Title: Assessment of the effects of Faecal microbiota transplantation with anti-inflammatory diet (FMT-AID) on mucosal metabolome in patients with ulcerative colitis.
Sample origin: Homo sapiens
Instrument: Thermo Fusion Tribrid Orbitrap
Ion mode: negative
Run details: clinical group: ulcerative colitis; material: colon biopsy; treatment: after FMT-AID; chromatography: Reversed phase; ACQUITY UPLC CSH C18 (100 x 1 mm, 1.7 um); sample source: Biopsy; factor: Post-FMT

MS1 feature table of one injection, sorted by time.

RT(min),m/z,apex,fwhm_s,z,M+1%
6.51,267.848,2.8e4,88,-,-
6.51,174.887,2.6e4,237,-,-
6.51,315.834,2.5e4,90,-,-
6.51,652.083,2.4e4,105,-,-
6.51,165.894,2.1e4,88,-,-
6.51,207.837,2.1e4,107,-,-
6.51,277.877,2.0e4,133,-,-
6.51,205.840,1.9e4,138,-,-
6.51,854.392,1.6e4,7,-,-
6.51,201.889,1.4e4,60,-,-
6.51,601.296,1.1e4,7,-,-
6.51,283.914,1.1e4,16,-,-
6.54,158.978,2.1e5,265,1,13
6.54,242.944,1.7e5,208,-,-
6.54,129.936,1.7e5,134,-,-
6.54,310.931,6.2e4,215,-,-
6.54,667.094,5.3e4,147,-,-
6.54,186.929,4.7e4,178,-,-
6.54,318.146,4.7e4,12,-,-
6.54,273.002,2.7e4,185,-,-
6.54,252.088,2.6e4,10,-,-
6.54,375.878,2.5e4,117,-,-
6.54,217.866,2.5e4,90,-,-
6.54,246.039,2.4e4,16,-,-
6.54,579.692,2.3e4,7,-,-
6.54,339.048,1.7e4,14,-,-
6.54,228.997,1.5e4,166,-,-
6.54,237.930,1.4e4,171,-,-
6.54,114.990,1.4e4,114,-,-
6.54,275.906,1.4e4,164,-,-
6.54,271.930,1.4e4,161,-,-
6.54,327.860,1.3e4,150,-,-
6.54,348.157,1.3e4,9,-,-
6.54,223.909,1.2e4,33,-,-
6.54,650.053,1.1e4,62,-,-
6.57,392.121,2.0e5,62,1,17
6.57,177.957,5.6e4,196,-,-
6.57,190.051,4.6e4,12,-,-
6.57,902.439,4.1e4,14,1,45
6.57,136.863,3.3e4,19,-,-
6.57,588.243,2.5e4,9,-,-
6.57,237.908,1.7e4,180,-,-
6.57,304.914,1.4e4,142,-,-
6.57,333.939,1.4e4,81,-,-
6.57,488.310,1.4e4,10,-,-
6.57,627.123,1.3e4,93,-,-
6.57,689.075,1.2e4,129,-,-
6.57,505.300,1.2e4,10,-,-
6.57,252.904,1.2e4,104,-,-
6.60,119.907,4.7e4,90,-,-
6.60,146.961,4.2e4,239,-,-
6.60,231.871,2.5e4,157,-,-
6.60,700.380,2.1e4,12,-,-
6.60,189.932,2.1e4,288,-,-
6.60,166.975,1.6e4,226,-,-
6.60,126.002,1.6e4,17,-,-
6.60,176.960,1.1e4,145,-,-
6.60,228.960,1.1e4,54,-,-
6.63,129.976,1.6e5,263,-,-
6.63,628.071,6.4e4,154,1,21
6.63,191.946,5.4e4,211,-,-
6.63,166.924,2.8e4,196,-,-
6.63,169.992,1.9e4,22,-,-
6.63,490.818,1.8e4,188,-,-
6.63,85.946,1.4e4,133,-,-
6.63,444.190,1.4e4,9,-,-
6.63,243.890,1.2e4,76,-,-
6.63,326.039,1.1e4,9,-,-
6.63,450.081,1.1e4,19,-,-
6.63,230.104,1.0e4,19,-,-
6.65,132.868,1.4e5,84,-,-
6.65,229.874,7.4e4,147,-,-
6.65,135.902,3.4e4,185,-,-
6.65,256.955,2.2e4,174,-,-
6.65,443.866,1.2e4,85,-,-
6.65,83.931,1.2e4,83,-,-
6.65,175.061,1.2e4,14,-,-
6.68,428.252,5.2e4,10,-,-
6.68,552.274,4.9e4,9,-,-
6.68,607.079,4.8e4,199,-,-
6.68,178.978,3.8e4,190,-,-
6.68,431.234,3.2e4,17,-,-
6.68,538.193,2.7e4,9,2,50
6.68,112.004,1.5e4,123,-,-
6.68,175.969,1.3e4,161,-,-
6.71,263.104,7.2e4,19,1,14
6.71,769.861,5.3e4,12,2,77
6.71,619.239,2.5e4,9,-,-
6.71,142.929,1.9e4,272,-,-
6.71,529.264,1.5e4,7,-,-
6.71,188.933,1.4e4,218,-,-
6.71,279.857,1.4e4,83,-,-
6.71,218.068,1.2e4,15,-,-
6.74,146.923,4.3e4,17,-,-
6.74,299.919,2.5e4,277,-,-
6.74,94.925,1.6e4,176,-,-
6.74,365.884,1.0e4,33,-,-
6.77,661.784,4.5e4,10,2,78
6.77,829.883,4.4e4,7,2,110
6.77,669.468,2.6e4,10,-,-
6.77,116.931,2.3e4,22,-,-
6.77,245.097,2.2e4,7,-,-
6.77,465.200,1.8e4,7,-,-
6.77,444.247,1.3e4,17,-,-
6.77,137.036,1.1e4,17,-,-
6.80,312.157,1.0e5,10,-,-
6.80,197.808,6.8e4,9,-,-
6.80,195.811,5.1e4,9,-,-
6.80,387.226,3.6e4,12,-,-
6.80,199.805,3.5e4,15,-,-
6.80,325.863,3.2e4,93,-,-
6.80,136.863,2.9e4,10,-,-
6.80,339.167,2.5e4,7,-,-
6.80,261.125,1.9e4,43,-,-
6.80,576.705,1.2e4,19,-,-
6.82,131.071,8.9e4,9,-,-
6.82,437.205,2.9e4,10,-,-
6.82,699.339,2.2e4,9,-,-
6.82,294.954,2.0e4,220,-,-
6.82,148.950,1.9e4,246,-,-
6.82,238.937,1.3e4,91,-,-
6.82,617.960,1.3e4,84,-,-
6.85,683.448,5.1e4,10,1,39
6.85,241.065,4.5e4,22,-,-
6.85,177.903,3.4e4,95,-,-
6.85,201.906,3.0e4,272,-,-
6.85,289.886,2.5e4,173,-,-
6.85,124.007,1.4e4,17,-,-
6.85,172.958,1.2e4,192,-,-
6.88,376.152,1.4e5,7,1,17
6.88,326.209,3.1e4,12,-,-
6.88,342.168,1.5e4,10,-,-
6.88,446.907,1.3e4,107,-,-
6.88,333.043,1.3e4,48,-,-
6.88,658.987,1.3e4,104,-,-
6.88,349.907,1.1e4,35,-,-
6.91,211.918,5.9e4,145,-,-
6.91,531.279,5.1e4,12,1,24
6.91,118.041,4.0e4,9,-,-
6.91,145.924,3.9e4,282,-,-
6.91,330.168,3.0e4,9,-,-
6.91,187.942,2.3e4,363,-,-
6.91,646.777,1.9e4,7,-,-
6.91,100.926,1.7e4,300,-,-
6.91,191.919,1.3e4,62,-,-
6.91,233.103,1.1e4,14,-,-
6.94,188.093,8.0e4,10,-,-
6.94,243.172,6.6e4,12,-,-
6.94,149.024,6.5e4,9,-,-
6.94,743.408,5.1e4,9,-,-
6.94,175.959,3.1e4,240,-,-
6.94,332.126,2.8e4,9,-,-
6.94,575.306,1.6e4,9,-,-
6.97,715.802,4.2e4,7,-,-
6.97,592.296,2.3e4,9,-,-
6.97,565.277,2.2e4,10,-,-
6.97,324.530,2.1e4,194,-,-
6.97,630.312,1.8e4,9,-,-
6.97,529.300,1.3e4,7,-,-
6.97,543.280,1.3e4,7,-,-
6.97,131.951,1.3e4,173,-,-
7.00,442.231,7.1e4,9,-,-
7.00,438.567,2.9e4,126,-,-
7.00,193.952,2.3e4,155,-,-
7.00,458.078,2.1e4,131,-,-
7.00,502.119,1.8e4,38,-,-
7.00,668.097,1.6e4,133,-,-
7.00,303.045,1.4e4,9,-,-
7.00,385.246,1.2e4,9,-,-
7.03,333.113,8.6e4,7,-,-
7.03,413.205,4.8e4,10,-,-
7.03,712.847,3.4e4,7,2,81
7.03,401.205,3.3e4,9,-,-
7.03,173.009,2.6e4,176,-,-
7.03,344.183,1.9e4,14,-,-
7.03,91.005,1.6e4,23,-,-
7.03,802.470,1.1e4,7,-,-
7.05,434.131,2.0e5,36,1,19
7.05,684.341,3.2e4,7,2,58
7.05,701.364,2.0e4,16,-,-
7.05,136.863,2.0e4,45,-,-
7.05,224.020,1.5e4,22,-,-
7.05,166.051,1.4e4,47,-,-
7.05,353.146,1.3e4,16,-,-
7.05,232.935,1.0e4,33,-,-
7.08,727.271,7.5e4,7,1,39
7.08,316.188,4.6e4,12,-,-
7.08,449.205,3.5e4,12,-,-
7.08,433.174,3.4e4,7,-,-
7.08,510.258,2.8e4,10,-,-
7.08,203.093,1.7e4,10,-,-
7.08,215.093,1.5e4,85,-,-
7.08,213.077,1.2e4,9,-,-
7.08,446.209,1.1e4,7,-,-
7.11,784.496,4.5e4,9,1,48
7.11,510.154,3.2e4,12,-,-
7.11,246.887,2.1e4,216,-,-
7.11,515.284,1.6e4,19,-,-
7.11,153.868,1.4e4,36,-,-
7.14,210.041,9.0e4,42,-,-
